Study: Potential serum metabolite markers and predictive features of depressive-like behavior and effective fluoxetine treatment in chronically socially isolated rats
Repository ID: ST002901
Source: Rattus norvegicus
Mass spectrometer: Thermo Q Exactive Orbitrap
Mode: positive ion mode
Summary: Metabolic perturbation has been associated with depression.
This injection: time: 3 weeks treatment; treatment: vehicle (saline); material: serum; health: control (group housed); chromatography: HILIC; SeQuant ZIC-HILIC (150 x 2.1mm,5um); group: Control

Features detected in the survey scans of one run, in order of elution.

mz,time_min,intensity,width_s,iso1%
113.9634,15.97,2.2e4,69,-
178.1222,16.08,6.1e4,187,-
236.0831,16.08,4.9e4,98,-
298.1864,16.08,4.4e4,29,-
235.0893,16.08,3.8e4,59,-
101.0725,16.08,2.5e4,56,-
85.0395,16.08,2.5e4,131,-
354.9308,16.08,2.5e4,42,-
90.0548,16.14,1.1e6,19,-
84.0806,16.14,8.9e5,82,-
164.0905,16.14,7.3e5,13,17
311.1451,16.14,7.2e5,13,-
111.0550,16.14,5.9e5,16,-
111.0680,16.14,5.8e5,13,-
130.1588,16.14,5.5e5,59,-
200.0402,16.14,5.0e5,23,6
125.0150,16.14,4.9e5,787,8
117.0755,16.14,4.0e5,16,-
112.0866,16.14,3.9e5,13,-
82.0518,16.14,3.8e5,13,-
72.0807,16.14,3.6e5,33,-
104.0704,16.14,3.6e5,187,-
333.1269,16.14,3.5e5,16,-
60.0446,16.14,3.0e5,121,-
320.1562,16.14,2.5e5,10,-
117.0818,16.14,2.5e5,13,-
138.0659,16.14,2.4e5,13,-
139.0498,16.14,2.2e5,13,-
256.0006,16.14,1.9e5,13,-
167.0915,16.14,1.6e5,16,-
220.0882,16.14,1.4e5,293,-
224.0511,16.14,1.4e5,13,-
365.0644,16.14,1.3e5,16,-
134.0709,16.14,1.2e5,13,-
107.0602,16.14,1.1e5,16,-
139.0862,16.14,9.0e4,20,-
333.1149,16.14,7.9e4,13,-
355.1090,16.14,7.7e4,16,-
171.1377,16.14,6.1e4,234,-
159.1125,16.14,5.8e4,19,-
194.0322,16.14,5.8e4,16,-
284.3303,16.14,5.8e4,62,-
121.0393,16.14,5.2e4,16,-
230.2110,16.14,5.1e4,82,-
387.0459,16.14,5.0e4,16,-
172.1521,16.14,4.7e4,65,-
356.3512,16.14,4.0e4,134,-
141.1020,16.14,3.7e4,36,-
105.0697,16.14,3.6e4,49,-
170.1170,16.14,3.5e4,36,-
355.0965,16.14,3.5e4,16,-
158.1537,16.14,3.4e4,161,-
223.1061,16.14,3.3e4,138,-
125.9858,16.14,3.3e4,108,-
139.0976,16.14,3.2e4,79,-
121.0646,16.14,2.3e4,82,-
115.0540,16.14,2.3e4,46,-
236.1637,16.14,2.2e4,26,-
187.0694,16.19,7.1e5,16,-
218.1492,16.19,1.9e5,16,-
156.0542,16.19,1.7e5,10,-
160.0965,16.19,1.2e5,237,-
240.1054,16.19,1.1e5,144,-
83.0515,16.19,1.0e5,20,-
342.1383,16.19,1.0e5,16,-
100.0553,16.19,8.1e4,13,-
136.0866,16.19,6.4e4,13,-
124.0755,16.19,6.3e4,556,-
126.0660,16.19,6.2e4,313,-
110.0653,16.19,5.4e4,13,-
81.0421,16.19,4.4e4,131,-
215.1248,16.19,4.2e4,29,-
374.0754,16.19,3.8e4,13,-
77.0700,16.19,3.2e4,154,-
151.0306,16.19,3.0e4,46,-
82.0650,16.19,3.0e4,13,-
123.0912,16.19,2.9e4,33,-
149.0707,16.19,2.7e4,59,-
121.0686,16.19,2.1e4,16,-
134.0630,16.19,2.0e4,26,-
368.4240,16.19,1.9e4,20,-
93.0446,16.24,3.7e5,10,-
377.0908,16.24,7.8e4,20,-
296.1152,16.24,7.3e4,13,-
222.1484,16.24,2.1e4,56,-
88.0755,16.30,9.3e5,29,-
114.0660,16.30,8.9e5,23,-
262.1389,16.30,8.5e4,10,-
318.1286,16.30,4.4e4,56,-
165.0468,16.30,2.8e4,62,-
260.1707,16.35,5.9e4,20,-
130.0608,16.35,2.0e4,30,-
84.0806,16.41,8.3e5,30,-
70.0651,16.41,3.2e5,59,-
219.0823,16.41,1.5e5,26,-
223.1436,16.41,1.0e5,20,-
130.1225,16.41,1.0e5,16,-
318.2015,16.41,5.4e4,13,-
91.0945,16.41,4.2e4,280,-
175.1331,16.46,2.2e5,16,-
292.1968,16.46,1.2e5,13,-
74.0229,16.46,6.1e4,10,-
106.0524,16.46,5.8e4,207,-
140.0814,16.46,4.7e4,23,-
117.0656,16.46,4.4e4,23,-
160.0755,16.46,3.9e4,26,-
83.0743,16.46,3.9e4,52,-
90.0548,16.52,1.3e6,39,-
184.1235,16.52,9.4e5,13,-
523.3408,16.52,8.7e5,13,20
359.2377,16.52,6.2e5,13,-
114.1024,16.52,5.5e5,13,-
371.2114,16.52,4.2e5,20,12
157.1082,16.52,3.6e5,13,-
697.4516,16.52,3.6e5,13,-
184.1292,16.52,2.5e5,13,-
122.0841,16.52,2.0e5,16,-
179.0893,16.52,2.0e5,13,-
112.0866,16.52,1.7e5,16,-
138.1051,16.52,1.7e5,13,-
207.1084,16.52,1.5e5,13,-
275.0427,16.52,1.5e5,13,-
533.3495,16.52,1.3e5,13,-
167.1037,16.52,1.3e5,13,-
857.1242,16.52,1.1e5,16,-
180.0736,16.52,8.5e4,16,-
270.0639,16.52,8.0e4,13,-
198.0973,16.52,7.4e4,10,-
403.1485,16.52,7.0e4,16,-
857.1704,16.52,6.7e4,13,-
187.1307,16.52,6.3e4,13,-
163.0304,16.52,5.2e4,66,-
156.1380,16.52,4.5e4,356,-
123.0805,16.52,3.8e4,217,-
75.0755,16.52,3.5e4,26,-
165.0095,16.52,3.2e4,33,-
118.1224,16.52,2.6e4,161,-
61.0397,16.57,1.0e6,13,-
175.1283,16.57,6.1e5,23,-
252.1336,16.57,1.1e5,10,-
83.0803,16.57,7.1e4,23,-
137.0706,16.57,2.7e4,30,-
119.0601,16.57,2.5e4,26,-
133.0633,16.57,2.0e4,23,-
126.1023,16.63,8.2e5,13,-
153.0656,16.63,7.0e5,13,6
204.1337,16.63,4.6e5,13,-
171.0897,16.63,3.7e5,10,-
109.0758,16.63,3.4e5,13,-
124.0867,16.63,2.7e5,13,-
125.0707,16.63,2.6e5,16,-
96.0678,16.63,1.0e5,10,-
226.1157,16.63,8.6e4,10,-
274.1865,16.63,8.5e4,13,-
83.0400,16.63,5.7e4,92,-
146.1171,16.63,4.9e4,20,-
152.0816,16.63,2.7e4,30,-
112.0391,16.63,2.5e4,148,-
114.0660,16.68,9.2e5,20,-
146.0598,16.68,4.5e4,280,-
68.0495,16.68,3.5e4,43,-
337.1705,16.74,2.5e5,23,-
221.1490,16.79,6.5e5,20,-
179.1280,16.79,5.7e5,20,23
209.1280,16.79,4.8e5,13,-
242.6413,16.79,3.0e5,13,-
71.0127,16.79,2.0e4,231,-
130.0808,16.85,9.0e5,16,-
227.1131,16.85,5.9e5,13,-
357.2486,16.85,4.3e5,16,16
130.0791,16.85,2.9e5,13,-
276.1909,16.85,2.0e5,10,-
147.1284,16.85,1.5e5,13,-
130.0764,16.85,1.3e5,13,-
207.0505,16.85,6.8e4,16,-
159.1123,16.85,6.2e4,23,-
497.3417,16.85,4.8e4,30,-
783.5694,16.85,3.9e4,66,-
376.3197,16.85,3.7e4,233,-
87.0997,16.85,2.8e4,155,-
191.0762,16.90,1.5e6,16,5
293.2173,16.90,1.3e6,16,13
112.0754,16.90,1.0e6,13,-
85.0839,16.90,8.2e5,13,-
169.0943,16.90,7.8e5,20,-
74.0599,16.90,6.4e5,59,-
154.1231,16.90,5.3e5,13,-
131.0830,16.90,5.3e5,13,-
90.0944,16.90,5.1e5,13,-
102.0911,16.90,4.8e5,20,-
101.1071,16.90,4.3e5,13,-
347.1365,16.90,3.5e5,16,-
111.0914,16.90,2.7e5,13,-
359.1631,16.90,2.7e5,16,-
247.0367,16.90,2.3e5,16,-
136.0996,16.90,2.2e5,13,-
315.1993,16.90,1.9e5,20,-
74.0232,16.90,1.6e5,10,-
85.0647,16.90,1.6e5,13,-
399.1431,16.90,1.5e5,16,-
